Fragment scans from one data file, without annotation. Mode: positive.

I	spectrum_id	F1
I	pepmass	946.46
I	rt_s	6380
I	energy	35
928.54=1.000
931.45=0.168
932.75=0.161
929.27=0.078
930.82=0.071
926.69=0.068
933.73=0.066
//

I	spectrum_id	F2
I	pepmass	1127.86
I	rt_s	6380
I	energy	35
1115.06=1.000
1110.93=0.455
1111.69=0.312
1109.49=0.199
1114.07=0.173
965.18=0.104
1107.40=0.101
964.28=0.099
1108.39=0.096
943.17=0.088
845.17=0.078
958.77=0.072
932.42=0.065
933.72=0.064
1055.09=0.062
986.43=0.059
959.61=0.059
1061.25=0.057
1060.48=0.052
1112.82=0.051
1039.94=0.049
812.67=0.047
1010.39=0.044
1056.64=0.044
1057.57=0.044
956.55=0.043
845.99=0.043
985.47=0.043
1040.92=0.040
//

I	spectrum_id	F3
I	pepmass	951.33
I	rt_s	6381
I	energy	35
933.34=1.000
936.69=0.141
931.05=0.078
932.03=0.062
887.19=0.061
938.44=0.061
935.40=0.048
881.31=0.046
937.46=0.043
//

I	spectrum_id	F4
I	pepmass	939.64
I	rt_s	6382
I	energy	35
924.34=1.000
921.63=0.887
923.45=0.782
919.52=0.615
926.01=0.607
925.08=0.280
926.98=0.243
920.64=0.175
788.12=0.081
871.54=0.061
714.78=0.060
845.34=0.057
756.72=0.049
928.71=0.049
758.19=0.048
758.96=0.044
//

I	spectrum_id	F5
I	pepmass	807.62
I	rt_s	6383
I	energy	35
792.53=1.000
790.09=0.326
793.71=0.077
//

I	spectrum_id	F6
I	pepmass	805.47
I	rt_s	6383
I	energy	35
787.77=1.000
790.48=0.933
789.55=0.692
792.44=0.634
788.62=0.517
785.18=0.446
791.67=0.370
740.23=0.348
793.86=0.343
741.42=0.341
482.74=0.280
786.48=0.247
738.07=0.156
550.84=0.155
439.57=0.143
664.40=0.118
546.66=0.117
794.75=0.114
745.89=0.114
545.98=0.112
743.55=0.108
667.38=0.106
496.34=0.106
762.36=0.106
490.43=0.105
744.90=0.105
425.82=0.104
560.80=0.100
714.74=0.100
710.97=0.093
690.42=0.092
487.52=0.091
591.54=0.090
648.19=0.081
730.46=0.079
576.49=0.078
//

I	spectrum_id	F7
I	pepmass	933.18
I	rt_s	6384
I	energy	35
914.96=1.000
915.64=0.541
854.03=0.185
916.79=0.183
920.81=0.147
809.14=0.121
919.98=0.109
866.76=0.096
917.63=0.087
644.95=0.074
912.86=0.072
758.37=0.071
774.27=0.064
715.14=0.062
888.65=0.058
712.27=0.058
752.08=0.057
918.50=0.054
805.47=0.053
379.70=0.053
870.17=0.052
747.74=0.050
759.77=0.050
855.76=0.048
742.86=0.047
689.68=0.045
658.34=0.044
858.87=0.044
889.58=0.043
741.61=0.043
807.21=0.041
521.36=0.041
789.69=0.041
740.53=0.041
//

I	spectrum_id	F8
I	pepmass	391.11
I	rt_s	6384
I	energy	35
211.14=1.000
390.98=0.995
367.91=0.901
373.22=0.874
372.03=0.775
347.67=0.587
263.06=0.562
362.87=0.540
382.13=0.490
305.11=0.462
261.02=0.421
319.27=0.415
278.78=0.362
349.55=0.355
364.88=0.353
221.15=0.328
217.07=0.275
254.99=0.251
224.99=0.249
333.15=0.229
381.51=0.222
346.24=0.215
326.81=0.212
374.28=0.210
316.11=0.206
274.25=0.200
365.80=0.190
213.13=0.188
260.23=0.187
383.12=0.181
329.25=0.180
316.89=0.175
334.87=0.174
363.69=0.168
277.73=0.166
324.03=0.166
//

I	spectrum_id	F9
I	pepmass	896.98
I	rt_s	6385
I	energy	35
879.68=1.000
878.92=0.957
881.65=0.473
810.69=0.361
762.15=0.341
884.46=0.335
815.01=0.280
856.93=0.266
473.81=0.251
643.55=0.235
831.25=0.199
830.44=0.195
690.83=0.194
766.03=0.181
767.39=0.178
478.38=0.166
419.41=0.157
783.58=0.157
833.17=0.148
625.81=0.136
896.96=0.132
410.22=0.128
768.04=0.121
808.13=0.105
837.78=0.105
888.70=0.101
839.81=0.100
503.08=0.099
631.52=0.099
512.26=0.089
649.51=0.087
784.33=0.086
496.26=0.078
758.87=0.074
463.43=0.073
635.73=0.072
//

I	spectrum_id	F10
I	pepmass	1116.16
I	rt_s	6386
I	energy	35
1103.27=1.000
1099.69=0.285
964.04=0.154
959.33=0.137
1043.58=0.125
1100.58=0.119
1098.88=0.095
1052.97=0.090
932.65=0.069
844.73=0.069
958.32=0.066
1096.91=0.063
964.97=0.062
1045.79=0.057
845.61=0.056
943.16=0.053
878.51=0.048
1041.21=0.042
//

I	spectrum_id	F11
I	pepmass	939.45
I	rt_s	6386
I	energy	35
921.57=1.000
923.83=0.995
925.82=0.645
924.73=0.587
919.43=0.474
926.77=0.238
920.63=0.211
922.67=0.145
927.80=0.142
849.54=0.063
758.64=0.063
855.80=0.056
895.32=0.050
741.27=0.047
859.63=0.044
778.68=0.043
//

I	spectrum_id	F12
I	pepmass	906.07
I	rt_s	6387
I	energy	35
888.35=1.000
892.60=0.153
889.39=0.129
890.18=0.099
885.51=0.091
893.30=0.086
683.53=0.079
894.35=0.070
846.96=0.059
589.83=0.056
833.09=0.054
589.20=0.051
648.84=0.046
816.54=0.041
430.85=0.040
891.03=0.040
//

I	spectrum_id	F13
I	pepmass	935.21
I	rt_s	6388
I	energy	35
917.26=1.000
919.93=0.168
858.51=0.143
758.74=0.130
854.32=0.128
802.09=0.107
918.33=0.104
783.79=0.103
920.98=0.099
916.13=0.086
865.05=0.083
922.97=0.074
871.30=0.073
919.28=0.067
922.20=0.064
379.74=0.061
875.17=0.053
759.57=0.048
780.40=0.045
859.44=0.044
849.82=0.043
//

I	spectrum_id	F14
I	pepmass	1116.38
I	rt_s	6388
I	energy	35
1103.47=1.000
1099.93=0.667
964.14=0.184
959.07=0.159
1102.77=0.114
943.23=0.110
1043.75=0.108
964.88=0.094
1053.70=0.093
1096.39=0.082
845.51=0.076
1045.79=0.070
779.54=0.067
758.51=0.067
1052.81=0.067
813.05=0.065
932.69=0.065
1040.29=0.059
844.78=0.059
878.48=0.052
960.11=0.051
966.28=0.051
927.53=0.051
1047.97=0.045
664.41=0.045
1041.55=0.045
991.71=0.044
942.50=0.043
//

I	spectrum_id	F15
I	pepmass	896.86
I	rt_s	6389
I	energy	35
879.36=1.000
877.94=0.728
643.28=0.379
880.67=0.311
876.41=0.295
885.23=0.295
806.30=0.271
527.00=0.207
646.50=0.204
688.98=0.198
809.82=0.154
831.04=0.109
521.20=0.096
560.52=0.095
840.58=0.091
542.47=0.090
811.77=0.089
598.37=0.088
452.50=0.086
625.67=0.086
853.89=0.084
833.15=0.084
355.20=0.083
847.26=0.079
824.64=0.077
826.41=0.076
769.64=0.074
666.37=0.064
462.21=0.051
839.65=0.048
815.47=0.048
756.76=0.046
668.20=0.043
//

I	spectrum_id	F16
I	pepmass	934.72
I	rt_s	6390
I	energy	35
916.97=1.000
916.35=0.234
918.02=0.160
919.98=0.139
919.19=0.107
758.67=0.094
921.14=0.089
874.27=0.065
923.70=0.062
922.98=0.060
854.25=0.049
647.89=0.049
845.40=0.043
871.60=0.041
//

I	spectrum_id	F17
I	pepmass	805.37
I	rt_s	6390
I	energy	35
792.45=1.000
793.64=0.945
788.20=0.582
789.45=0.500
790.33=0.469
787.25=0.396
590.36=0.303
561.13=0.275
791.34=0.265
760.50=0.250
715.22=0.212
496.23=0.201
785.35=0.199
761.45=0.197
786.39=0.197
553.24=0.160
714.22=0.137
731.61=0.136
724.43=0.131
546.96=0.130
637.62=0.124
740.90=0.108
589.54=0.104
547.56=0.102
744.35=0.099
549.87=0.092
649.68=0.088
652.67=0.086
452.28=0.074
681.43=0.074
482.48=0.073
504.44=0.073
521.50=0.073
624.61=0.071
567.55=0.071
794.64=0.070
//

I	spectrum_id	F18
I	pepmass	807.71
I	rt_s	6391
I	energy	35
792.63=1.000
790.11=0.296
793.67=0.165
795.07=0.055
//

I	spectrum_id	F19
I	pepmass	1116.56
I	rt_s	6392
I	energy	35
1103.55=1.000
1099.76=0.281
964.22=0.197
1100.59=0.173
1053.62=0.115
965.12=0.101
959.13=0.091
845.52=0.086
942.98=0.074
1096.87=0.073
1095.89=0.069
1043.83=0.067
779.60=0.066
932.72=0.065
1045.80=0.064
933.61=0.061
958.43=0.061
1004.37=0.058
1041.93=0.054
927.99=0.053
664.54=0.050
1043.22=0.048
1101.48=0.044
878.44=0.044
758.53=0.043
959.89=0.042
//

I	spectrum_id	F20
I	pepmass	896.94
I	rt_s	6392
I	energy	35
882.45=1.000
879.70=0.750
784.60=0.545
881.14=0.512
830.62=0.510
880.48=0.394
878.69=0.361
854.18=0.273
691.06=0.272
715.17=0.264
826.97=0.220
515.05=0.207
347.16=0.196
411.46=0.186
817.60=0.180
480.28=0.172
863.25=0.170
669.67=0.151
705.85=0.143
808.64=0.142
678.46=0.140
876.58=0.138
475.44=0.136
852.75=0.134
855.70=0.125
884.80=0.122
812.69=0.118
636.75=0.114
661.48=0.108
887.43=0.102
476.74=0.101
569.92=0.098
699.34=0.094
604.77=0.086
459.77=0.075
877.52=0.071
//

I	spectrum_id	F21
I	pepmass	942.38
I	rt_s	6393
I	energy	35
924.46=1.000
//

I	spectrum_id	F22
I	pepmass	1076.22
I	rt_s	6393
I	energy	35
1060.85=1.000
860.14=0.910
1072.74=0.860
986.16=0.821
1006.17=0.801
996.43=0.759
994.90=0.617
951.93=0.482
841.72=0.459
894.86=0.437
526.10=0.360
721.84=0.326
647.40=0.307
941.40=0.301
1000.98=0.270
1005.44=0.258
780.00=0.239
942.70=0.229
1057.28=0.201
843.64=0.183
481.22=0.172
969.79=0.171
928.71=0.160
701.64=0.061
1030.90=0.061
1057.88=0.059
665.71=0.053
//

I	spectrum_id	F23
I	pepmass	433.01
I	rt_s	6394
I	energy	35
414.49=1.000
432.99=0.898
415.36=0.884
362.46=0.552
387.97=0.512
320.84=0.467
346.12=0.317
322.89=0.298
424.10=0.296
388.90=0.294
368.10=0.253
406.63=0.252
422.73=0.241
277.41=0.236
360.66=0.229
378.42=0.218
209.19=0.217
302.39=0.213
375.87=0.205
304.99=0.203
417.80=0.200
363.90=0.200
389.79=0.180
308.34=0.174
350.98=0.173
421.51=0.170
284.05=0.155
376.94=0.147
423.49=0.143
318.97=0.143
343.92=0.137
343.11=0.134
347.29=0.128
365.34=0.125
409.88=0.123
311.09=0.123
//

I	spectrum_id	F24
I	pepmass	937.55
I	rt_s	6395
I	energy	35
919.76=1.000
920.60=0.078
921.94=0.063
//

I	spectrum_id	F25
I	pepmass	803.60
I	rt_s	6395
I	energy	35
788.54=1.000
786.07=0.434
789.28=0.154
790.19=0.148
794.27=0.099
723.87=0.060
787.18=0.052
//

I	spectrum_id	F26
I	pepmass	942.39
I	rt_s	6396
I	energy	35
924.56=1.000
//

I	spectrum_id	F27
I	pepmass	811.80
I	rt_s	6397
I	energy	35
796.83=1.000
796.22=0.382
793.87=0.329
794.51=0.218
798.41=0.085
749.50=0.067
729.01=0.045
//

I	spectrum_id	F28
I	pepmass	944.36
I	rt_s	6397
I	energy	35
928.06=1.000
925.98=0.943
930.90=0.851
928.82=0.735
924.14=0.473
926.84=0.347
929.51=0.328
878.29=0.221
932.98=0.192
931.76=0.153
758.66=0.146
801.64=0.127
930.19=0.119
802.44=0.102
664.23=0.081
880.11=0.074
862.97=0.073
728.17=0.065
757.53=0.065
775.08=0.062
879.32=0.059
440.76=0.057
587.15=0.056
934.94=0.056
658.45=0.054
944.73=0.051
883.66=0.049
881.02=0.048
871.24=0.047
858.43=0.046
856.84=0.045
710.94=0.045
379.94=0.044
724.24=0.044
730.84=0.044
808.95=0.043
//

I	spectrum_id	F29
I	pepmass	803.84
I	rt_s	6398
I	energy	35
788.78=1.000
786.19=0.362
789.74=0.120
783.92=0.062
790.85=0.049
787.23=0.049
//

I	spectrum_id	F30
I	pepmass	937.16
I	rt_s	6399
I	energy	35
919.47=1.000
920.54=0.163
921.57=0.154
923.65=0.116
918.76=0.103
779.99=0.062
858.28=0.057
922.53=0.057
917.45=0.047
924.89=0.045
//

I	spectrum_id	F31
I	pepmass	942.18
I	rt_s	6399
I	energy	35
924.40=1.000
925.35=0.047
//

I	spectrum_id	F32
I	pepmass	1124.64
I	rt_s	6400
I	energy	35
1106.38=1.000
1111.04=0.862
958.75=0.782
977.89=0.758
1045.94=0.710
932.64=0.661
1112.31=0.617
1060.96=0.568
1061.70=0.566
978.95=0.551
1108.04=0.520
1053.23=0.504
758.79=0.494
962.85=0.488
959.52=0.428
845.54=0.428
986.67=0.426
973.55=0.400
1049.70=0.368
1055.37=0.321
953.02=0.315
954.23=0.310
1062.49=0.303
960.14=0.296
979.81=0.289
1110.39=0.286
1064.49=0.278
1052.04=0.272
1009.43=0.250
965.09=0.241
1012.43=0.237
1104.72=0.227
837.46=0.226
935.56=0.224
923.11=0.223
551.45=0.221
//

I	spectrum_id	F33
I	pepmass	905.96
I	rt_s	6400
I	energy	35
888.13=1.000
889.01=0.244
886.14=0.138
890.23=0.096
796.46=0.077
487.98=0.070
794.62=0.066
504.84=0.064
494.12=0.059
789.52=0.054
899.16=0.050
560.84=0.046
816.43=0.046
268.15=0.042
865.97=0.040
576.25=0.040
//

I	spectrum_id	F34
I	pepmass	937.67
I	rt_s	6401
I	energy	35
920.16=1.000
920.84=0.082
//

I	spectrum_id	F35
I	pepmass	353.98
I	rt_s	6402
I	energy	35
335.36=1.000
337.19=0.563
283.16=0.527
353.98=0.468
309.96=0.468
336.26=0.360
313.01=0.249
329.85=0.245
330.87=0.218
264.05=0.216
344.81=0.193
310.87=0.191
279.67=0.186
312.14=0.176
281.92=0.150
267.94=0.144
294.25=0.140
287.33=0.139
269.96=0.137
350.11=0.129
318.97=0.115
328.85=0.109
214.97=0.107
248.22=0.105
339.21=0.101
291.79=0.085
278.73=0.080
307.71=0.077
295.21=0.077
271.51=0.076
263.16=0.074
325.86=0.069
300.77=0.069
351.94=0.066
287.94=0.066
273.73=0.065
//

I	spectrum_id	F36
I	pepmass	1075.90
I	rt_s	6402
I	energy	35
1005.43=1.000
1002.21=0.725
839.95=0.628
783.84=0.583
953.48=0.569
945.48=0.496
989.38=0.458
960.78=0.401
1057.34=0.394
1000.57=0.392
878.40=0.370
1059.75=0.357
942.56=0.339
573.65=0.325
907.42=0.302
311.26=0.296
779.55=0.287
597.41=0.272
873.79=0.271
735.94=0.250
1069.01=0.206
927.58=0.188
1061.84=0.155
909.14=0.139
411.43=0.136
741.66=0.133
861.83=0.098
1004.07=0.091
628.27=0.082
998.77=0.081
1045.88=0.077
514.40=0.053
937.00=0.045
//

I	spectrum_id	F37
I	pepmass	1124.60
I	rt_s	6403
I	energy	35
958.90=1.000
1061.76=0.658
951.61=0.506
979.65=0.500
1108.65=0.500
836.98=0.479
953.47=0.478
1046.62=0.423
1107.87=0.412
1111.13=0.389
978.00=0.373
1045.72=0.357
959.65=0.352
972.81=0.312
1111.99=0.298
1048.69=0.285
845.74=0.281
664.57=0.275
933.59=0.272
932.80=0.255
1054.16=0.224
1052.87=0.220
967.31=0.220
1110.09=0.218
759.62=0.214
935.32=0.206
1010.08=0.196
1007.43=0.190
948.84=0.182
803.81=0.180
878.48=0.180
980.92=0.179
932.09=0.177
978.86=0.177
647.56=0.172
780.77=0.172
//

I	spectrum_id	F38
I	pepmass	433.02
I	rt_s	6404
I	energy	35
320.95=1.000
415.27=0.879
414.33=0.776
432.96=0.686
361.01=0.444
322.59=0.405
323.21=0.387
305.35=0.355
389.03=0.317
278.20=0.305
345.30=0.304
372.06=0.275
424.86=0.275
420.06=0.249
374.35=0.236
391.89=0.224
424.12=0.223
318.84=0.223
422.77=0.221
357.71=0.202
362.41=0.197
331.32=0.186
376.66=0.185
210.94=0.182
377.46=0.181
368.28=0.175
315.17=0.175
421.21=0.174
294.32=0.168
388.05=0.157
387.06=0.151
344.29=0.145
343.61=0.143
234.94=0.140
416.63=0.139
390.00=0.136
//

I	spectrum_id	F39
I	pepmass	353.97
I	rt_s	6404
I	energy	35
336.15=1.000
335.22=0.786
337.21=0.586
313.10=0.429
329.90=0.398
283.06=0.291
354.08=0.285
339.30=0.278
311.01=0.248
330.82=0.244
334.60=0.241
280.07=0.225
279.34=0.224
285.74=0.218
312.12=0.202
350.78=0.201
281.20=0.199
309.11=0.178
294.02=0.175
326.10=0.171
172.96=0.165
300.62=0.165
344.78=0.165
328.08=0.134
270.21=0.125
293.37=0.124
295.61=0.123
342.15=0.122
268.16=0.121
282.20=0.118
310.07=0.110
191.15=0.104
237.05=0.103
195.00=0.101
291.91=0.098
343.90=0.097
//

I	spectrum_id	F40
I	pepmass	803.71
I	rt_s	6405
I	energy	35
788.83=1.000
786.15=0.736
788.18=0.191
784.17=0.059
790.05=0.057
//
